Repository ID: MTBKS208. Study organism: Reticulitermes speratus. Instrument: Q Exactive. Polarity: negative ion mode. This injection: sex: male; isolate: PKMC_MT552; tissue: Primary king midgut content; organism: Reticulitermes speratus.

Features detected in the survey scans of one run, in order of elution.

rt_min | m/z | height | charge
3.12 | 295.915 | 2.4e4 | -
3.12 | 606.074 | 1.9e4 | -
3.12 | 307.890 | 1.8e4 | -
3.12 | 304.870 | 1.6e4 | -
3.14 | 353.896 | 1.8e4 | -
3.17 | 271.971 | 2.9e4 | -
3.17 | 454.927 | 2.1e4 | -
3.17 | 492.855 | 2.0e4 | -
3.17 | 321.889 | 1.8e4 | -
3.17 | 362.864 | 1.7e4 | -
3.17 | 315.050 | 1.6e4 | -
3.17 | 656.714 | 1.5e4 | -
3.17 | 249.150 | 1.4e4 | -
3.17 | 341.032 | 1.4e4 | -
3.21 | 308.864 | 3.8e4 | -
3.21 | 444.888 | 2.7e4 | -
3.21 | 447.864 | 2.0e4 | -
3.21 | 373.848 | 1.8e4 | -
3.24 | 408.823 | 3.4e4 | -
3.24 | 233.947 | 2.8e4 | -
3.24 | 651.732 | 2.5e4 | -
3.24 | 537.819 | 2.1e4 | -
3.24 | 582.746 | 1.9e4 | -
3.24 | 422.837 | 1.8e4 | -
3.24 | 428.827 | 1.8e4 | -
3.24 | 391.818 | 1.7e4 | -
3.28 | 375.878 | 2.5e4 | -
3.28 | 604.792 | 2.4e4 | -
3.28 | 468.834 | 2.3e4 | -
3.28 | 467.835 | 2.0e4 | -
3.28 | 442.834 | 1.9e4 | -
3.28 | 448.852 | 1.8e4 | -
3.28 | 457.880 | 1.6e4 | -
3.28 | 586.818 | 1.4e4 | -
3.31 | 591.761 | 2.8e4 | -
3.35 | 221.988 | 3.1e4 | -
3.35 | 425.864 | 2.6e4 | -
3.35 | 393.893 | 2.2e4 | -
3.35 | 304.939 | 1.9e4 | -
3.35 | 495.844 | 1.7e4 | -
